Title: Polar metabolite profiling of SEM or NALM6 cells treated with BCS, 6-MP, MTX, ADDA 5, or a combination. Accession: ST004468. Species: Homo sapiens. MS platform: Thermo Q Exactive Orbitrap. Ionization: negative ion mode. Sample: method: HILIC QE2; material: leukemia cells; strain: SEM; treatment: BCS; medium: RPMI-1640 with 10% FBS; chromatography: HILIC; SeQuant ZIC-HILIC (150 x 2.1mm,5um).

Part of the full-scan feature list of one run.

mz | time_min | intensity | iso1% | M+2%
361.018 | 10.29 | 1.0e6 | 17 | -
147.025 | 10.29 | 9.1e5 | - | -
191.012 | 10.29 | 9.0e5 | - | -
227.962 | 10.29 | 8.7e5 | - | -
129.016 | 10.29 | 7.5e5 | - | -
155.001 | 10.29 | 4.3e5 | - | -
258.039 | 10.29 | 4.1e5 | - | -
502.981 | 10.29 | 2.8e5 | - | -
461.025 | 10.29 | 2.8e5 | - | -
167.046 | 10.29 | 2.7e5 | - | -
147.021 | 10.29 | 2.2e5 | - | -
94.030 | 10.29 | 1.7e5 | - | -
317.050 | 10.29 | 1.7e5 | - | -
584.125 | 10.31 | 4.2e5 | 29 | -
73.030 | 10.31 | 9.5e5 | - | -
103.004 | 10.31 | 7.7e5 | - | -
599.021 | 10.31 | 6.8e5 | - | -
405.030 | 10.31 | 6.5e5 | - | -
343.029 | 10.31 | 5.7e5 | - | -
86.001 | 10.31 | 4.5e5 | - | -
393.038 | 10.31 | 4.3e5 | 9 | -
530.100 | 10.31 | 3.5e5 | 25 | -
299.039 | 10.31 | 2.9e5 | - | -
520.991 | 10.31 | 2.8e5 | - | -
253.050 | 10.31 | 2.5e5 | - | -
618.036 | 10.31 | 2.2e5 | - | -
375.069 | 10.31 | 2.1e5 | - | -
602.135 | 10.31 | 2.0e5 | 15 | -
187.026 | 10.31 | 2.0e5 | - | -
93.035 | 10.31 | 1.9e5 | - | -
601.072 | 10.33 | 2.8e5 | - | -
131.000 | 10.34 | 1.8e6 | - | -
341.073 | 10.34 | 1.4e6 | - | -
183.972 | 10.34 | 1.3e6 | - | -
423.040 | 10.34 | 9.5e5 | - | -
441.051 | 10.34 | 8.6e5 | 17 | -
361.040 | 10.34 | 5.2e5 | - | -
251.018 | 10.34 | 3.6e5 | - | -
755.080 | 10.34 | 2.7e5 | - | -
84.017 | 10.34 | 2.7e5 | - | -
341.975 | 10.34 | 2.6e5 | - | -
653.053 | 10.34 | 1.7e5 | - | -
617.033 | 10.36 | 7.8e5 | - | -
635.043 | 10.36 | 3.5e5 | 34 | -
166.045 | 10.36 | 1.0e6 | - | -
102.028 | 10.36 | 7.0e5 | - | -
89.013 | 10.36 | 4.4e5 | - | -
174.014 | 10.36 | 2.1e5 | - | -
583.061 | 10.36 | 2.0e5 | - | -
200.999 | 10.36 | 1.8e5 | - | -
619.084 | 10.36 | 1.7e5 | - | -
392.037 | 10.39 | 1.7e6 | - | -
443.014 | 10.39 | 9.8e5 | 21 | -
131.025 | 10.39 | 8.8e5 | - | -
133.016 | 10.39 | 6.8e5 | - | -
208.047 | 10.39 | 5.0e5 | - | -
465.089 | 10.39 | 4.4e5 | 19 | -
382.966 | 10.39 | 4.2e5 | - | -
512.090 | 10.39 | 3.8e5 | - | -
342.077 | 10.39 | 2.3e5 | - | -
558.097 | 10.40 | 3.2e5 | 36 | -
147.038 | 10.41 | 9.1e5 | - | -
190.073 | 10.41 | 3.1e5 | - | -
539.068 | 10.41 | 2.6e5 | - | -
116.984 | 10.41 | 2.3e5 | - | -
72.017 | 10.41 | 1.9e5 | - | -
423.079 | 10.41 | 1.9e5 | - | -
204.052 | 10.41 | 1.9e5 | - | -
124.042 | 10.41 | 1.8e5 | - | -
600.023 | 10.41 | 1.7e5 | - | -
262.057 | 10.41 | 1.6e5 | - | -
294.083 | 10.43 | 1.5e6 | 12 | -
366.068 | 10.43 | 1.2e6 | 23 | 7
129.026 | 10.43 | 6.6e5 | - | -
289.068 | 10.43 | 2.2e5 | - | -
176.057 | 10.43 | 2.0e5 | - | -
576.107 | 10.43 | 2.0e5 | - | -
251.041 | 10.43 | 1.7e5 | - | -
347.042 | 10.45 | 6.6e5 | - | -
368.009 | 10.45 | 4.2e5 | 9 | -
504.009 | 10.45 | 3.4e5 | - | -
147.079 | 10.46 | 3.0e5 | - | -
615.017 | 10.46 | 2.9e5 | 41 | -
234.062 | 10.46 | 2.5e5 | - | -
216.052 | 10.46 | 2.4e5 | - | -
193.063 | 10.46 | 2.4e5 | - | -
442.002 | 10.46 | 2.3e5 | - | -
191.092 | 10.46 | 2.2e5 | - | -
87.030 | 10.46 | 2.1e5 | - | -
152.037 | 10.46 | 1.9e5 | - | -
377.034 | 10.46 | 1.8e5 | - | -
152.982 | 10.48 | 1.0e6 | - | -
421.024 | 10.48 | 5.3e5 | - | -
119.000 | 10.48 | 4.7e5 | - | -
170.047 | 10.48 | 4.0e5 | - | -
596.073 | 10.48 | 2.4e5 | 31 | -
518.975 | 10.48 | 1.9e5 | 14 | -
633.028 | 10.48 | 1.8e5 | 57 | -
424.042 | 10.51 | 2.4e6 | - | -
127.005 | 10.51 | 1.1e6 | - | -
399.042 | 10.51 | 1.1e6 | - | -
417.053 | 10.51 | 8.2e5 | - | -
440.999 | 10.51 | 7.3e5 | - | -
76.012 | 10.51 | 7.1e5 | - | -
166.016 | 10.51 | 4.9e5 | - | -
233.012 | 10.51 | 4.3e5 | - | -
422.990 | 10.51 | 3.0e5 | - | -
406.032 | 10.53 | 2.5e6 | - | -
184.026 | 10.53 | 1.0e6 | - | -
72.993 | 10.53 | 5.1e5 | - | -
416.041 | 10.53 | 4.7e5 | 16 | -
438.983 | 10.53 | 4.3e5 | - | -
189.022 | 10.53 | 4.0e5 | - | -
520.004 | 10.53 | 2.5e5 | - | -
205.000 | 10.53 | 2.3e5 | - | -
77.013 | 10.53 | 2.2e5 | - | -
122.026 | 10.53 | 1.8e5 | - | -
74.992 | 10.53 | 1.7e5 | - | -
459.001 | 10.55 | 3.7e5 | 23 | -
367.052 | 10.56 | 2.3e6 | 16 | -
385.063 | 10.56 | 1.0e6 | - | -
138.987 | 10.56 | 6.9e5 | - | -
140.037 | 10.56 | 4.2e5 | - | -
382.063 | 10.56 | 4.1e5 | - | -
338.073 | 10.56 | 3.4e5 | - | -
135.058 | 10.56 | 3.0e5 | - | -
145.063 | 10.56 | 2.7e5 | - | -
574.091 | 10.56 | 2.6e5 | 33 | -
185.008 | 10.56 | 1.7e5 | - | -
325.078 | 10.58 | 2.0e5 | - | -
437.019 | 10.58 | 1.5e6 | 16 | 4
201.005 | 10.58 | 8.4e5 | 10 | -
207.025 | 10.58 | 2.3e5 | - | -
260.041 | 10.58 | 1.9e5 | - | -
75.026 | 10.58 | 1.8e5 | - | -
453.994 | 10.61 | 3.2e5 | 19 | -
456.993 | 10.61 | 2.6e5 | - | -
229.012 | 10.61 | 2.1e5 | - | -
174.042 | 10.61 | 1.9e5 | - | -
602.988 | 10.62 | 5.2e5 | 18 | -
385.063 | 10.62 | 5.0e5 | - | -
382.064 | 10.62 | 4.7e5 | - | -
338.073 | 10.62 | 4.6e5 | - | -
364.992 | 10.62 | 3.9e5 | 20 | -
276.073 | 10.62 | 3.7e5 | - | -
375.038 | 10.62 | 3.0e5 | - | -
363.069 | 10.62 | 3.0e5 | - | -
260.993 | 10.62 | 2.9e5 | - | -
276.988 | 10.62 | 2.6e5 | - | -
504.058 | 10.62 | 2.6e5 | - | -
337.089 | 10.62 | 2.4e5 | - | -
393.050 | 10.62 | 2.0e5 | - | -
228.997 | 10.63 | 1.4e6 | - | -
367.053 | 10.63 | 1.0e6 | - | -
319.079 | 10.63 | 4.4e5 | 22 | -
155.002 | 10.63 | 3.8e5 | - | -
154.982 | 10.63 | 3.4e5 | - | -
229.987 | 10.63 | 3.0e5 | - | -
175.018 | 10.63 | 2.6e5 | - | -
364.052 | 10.63 | 2.5e5 | - | -
261.109 | 10.63 | 2.4e5 | - | -
292.068 | 10.63 | 2.3e5 | - | -
126.021 | 10.68 | 2.3e5 | - | -
232.047 | 10.68 | 2.1e5 | - | -
467.045 | 10.68 | 2.0e5 | - | -
351.094 | 10.70 | 3.1e5 | - | -
482.082 | 10.70 | 2.5e5 | - | -
302.052 | 10.73 | 2.7e6 | 11 | -
333.060 | 10.73 | 1.2e6 | 10 | -
259.023 | 10.73 | 8.7e5 | 8 | -
580.956 | 10.73 | 2.4e5 | 22 | -
323.062 | 10.75 | 8.2e5 | 14 | -
407.084 | 10.75 | 2.2e5 | 20 | -
361.023 | 10.78 | 6.0e5 | - | -
321.028 | 10.78 | 1.9e5 | - | -
392.016 | 10.80 | 1.4e6 | - | -
394.032 | 10.80 | 8.9e5 | - | -
376.021 | 10.80 | 7.8e5 | - | -
578.961 | 10.80 | 1.6e6 | - | -
348.026 | 10.80 | 3.7e5 | - | -
379.966 | 10.80 | 3.2e5 | - | -
203.001 | 10.80 | 2.0e5 | - | -
239.078 | 10.80 | 2.0e5 | - | -
291.017 | 10.80 | 1.8e5 | - | -
96.970 | 10.83 | 2.1e6 | - | -
349.023 | 10.83 | 1.5e6 | 13 | 3
319.012 | 10.83 | 1.4e6 | 10 | 4
362.006 | 10.83 | 8.3e5 | - | -
333.028 | 10.83 | 5.4e5 | 11 | -
125.026 | 10.83 | 4.5e5 | - | -
318.016 | 10.83 | 4.1e5 | - | -
335.976 | 10.83 | 3.4e5 | - | -
198.987 | 10.83 | 3.2e5 | - | -
369.032 | 10.83 | 2.4e5 | - | -
275.022 | 10.83 | 2.4e5 | - | -
193.036 | 10.83 | 1.9e5 | - | -
201.039 | 10.83 | 1.9e5 | - | -
365.054 | 10.85 | 4.3e5 | - | -
378.021 | 10.85 | 3.6e5 | - | -
115.005 | 10.85 | 2.7e6 | 4 | -
